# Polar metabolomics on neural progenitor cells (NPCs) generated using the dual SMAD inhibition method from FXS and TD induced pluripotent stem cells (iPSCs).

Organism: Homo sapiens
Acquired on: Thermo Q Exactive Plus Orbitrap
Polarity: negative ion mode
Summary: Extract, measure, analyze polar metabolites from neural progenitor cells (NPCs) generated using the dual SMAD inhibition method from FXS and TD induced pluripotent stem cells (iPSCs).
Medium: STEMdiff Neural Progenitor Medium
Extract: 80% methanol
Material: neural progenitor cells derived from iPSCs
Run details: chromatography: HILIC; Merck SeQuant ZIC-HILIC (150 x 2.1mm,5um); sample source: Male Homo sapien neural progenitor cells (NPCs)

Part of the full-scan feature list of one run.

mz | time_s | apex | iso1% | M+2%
110.984 | 517 | 2.5e5 | - | -
234.099 | 517 | 2.3e5 | - | -
145.190 | 517 | 2.2e5 | - | -
529.119 | 517 | 2.2e5 | 43 | -
220.084 | 517 | 2.2e5 | - | -
511.125 | 517 | 2.0e5 | - | -
146.906 | 517 | 2.0e5 | - | -
180.077 | 517 | 2.0e5 | - | -
207.088 | 517 | 1.9e5 | - | -
307.114 | 517 | 1.7e5 | - | -
248.079 | 517 | 1.6e5 | - | -
221.068 | 517 | 1.6e5 | - | -
242.068 | 517 | 1.5e5 | - | -
226.109 | 517 | 1.4e5 | - | -
331.046 | 517 | 1.4e5 | - | -
475.113 | 517 | 1.4e5 | - | -
280.095 | 517 | 1.3e5 | - | -
297.110 | 517 | 1.2e5 | - | -
315.069 | 517 | 3.1e5 | 19 | -
383.084 | 517 | 2.7e5 | - | -
337.063 | 517 | 2.1e5 | - | -
168.027 | 518 | 1.0e6 | - | -
87.044 | 518 | 5.3e5 | - | -
116.045 | 518 | 3.0e5 | - | -
249.055 | 518 | 1.4e5 | - | -
343.076 | 520 | 5.2e5 | 11 | -
397.115 | 520 | 4.0e5 | 10 | -
177.040 | 521 | 6.8e5 | - | -
134.046 | 521 | 5.7e5 | - | -
175.161 | 521 | 4.7e5 | - | -
115.022 | 521 | 3.1e5 | - | -
468.130 | 521 | 1.8e5 | - | -
226.084 | 521 | 1.3e5 | - | -
532.155 | 521 | 1.2e5 | - | -
183.061 | 523 | 7.2e5 | - | -
172.929 | 523 | 4.9e5 | - | -
159.030 | 523 | 4.0e5 | - | -
135.030 | 523 | 3.9e5 | - | -
371.071 | 523 | 2.7e5 | - | -
240.089 | 523 | 2.5e5 | - | -
